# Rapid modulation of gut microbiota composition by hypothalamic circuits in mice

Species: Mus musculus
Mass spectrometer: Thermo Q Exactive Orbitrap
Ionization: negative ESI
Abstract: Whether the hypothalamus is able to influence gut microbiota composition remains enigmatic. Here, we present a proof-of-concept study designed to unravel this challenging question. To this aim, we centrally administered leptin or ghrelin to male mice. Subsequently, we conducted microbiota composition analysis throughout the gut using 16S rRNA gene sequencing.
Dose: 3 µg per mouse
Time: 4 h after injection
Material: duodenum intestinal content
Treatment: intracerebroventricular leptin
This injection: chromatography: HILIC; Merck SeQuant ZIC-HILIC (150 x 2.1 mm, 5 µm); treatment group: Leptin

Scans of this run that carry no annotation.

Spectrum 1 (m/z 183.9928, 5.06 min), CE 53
65.0387=0.04;
68.9958=1.00;
69.9992=0.49;
74.9955=0.05;
91.9909=0.35;
112.9871=0.13;
113.9905=0.26;
169.1455=0.05

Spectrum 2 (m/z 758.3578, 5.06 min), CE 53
79.9578=1.00;
80.9656=0.15;
81.9539=0.01;
91.9888=0.02;
93.9737=0.02;
106.9824=0.10;
122.9143=0.01;
124.0088=0.05;
134.1384=0.01;
156.1752=0.02;
270.2474=0.01;
345.8757=0.01;
514.2844=0.58;
546.9968=0.01;
712.6815=0.01

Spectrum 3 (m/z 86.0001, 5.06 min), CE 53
52.8365=0.07;
58.4928=0.06;
69.9287=0.05;
76.4905=0.07;
82.4930=0.08;
86.0002=1.00

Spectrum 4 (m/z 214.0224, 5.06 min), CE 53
55.0800=0.03;
61.9883=1.00;
91.9912=0.11;
108.0215=0.15;
135.8971=0.04;
151.0275=0.25;
153.9671=0.04

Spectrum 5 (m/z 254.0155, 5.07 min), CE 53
61.9883=1.00;
78.0920=0.05;
91.9928=0.16;
153.1806=0.06

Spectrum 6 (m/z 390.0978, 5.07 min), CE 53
91.9874=0.39;
91.9928=1.00;
142.0189=0.33;
146.0292=0.31;
163.1878=0.36;
366.0402=0.38

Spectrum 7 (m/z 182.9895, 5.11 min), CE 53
68.9959=1.00;
112.9872=0.23

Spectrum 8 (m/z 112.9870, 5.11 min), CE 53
68.9958=1.00;
91.9896=0.05;
112.9872=0.03

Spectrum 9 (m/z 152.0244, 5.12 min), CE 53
65.9987=0.16;
67.0020=0.28;
71.9609=0.08;
91.9919=0.16;
108.0216=0.34;
109.0185=0.27;
109.0252=1.00;
111.1271=0.09;
120.1488=0.09;
127.0357=0.11;
150.0110=0.08

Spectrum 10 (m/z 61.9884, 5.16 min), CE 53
61.9883=1.00

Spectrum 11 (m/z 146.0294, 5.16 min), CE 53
52.5314=0.59;
55.7859=0.58;
58.9959=1.00;
62.4951=0.60;
68.5257=0.80;
69.0589=0.64;
110.8099=0.73;
146.0297=0.96

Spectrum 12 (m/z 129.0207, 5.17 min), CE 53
52.6502=0.16;
56.7182=0.19;
58.8044=0.18;
84.9438=0.87;
85.0302=1.00;
91.9891=0.67;
105.7227=0.24;
121.6978=0.23
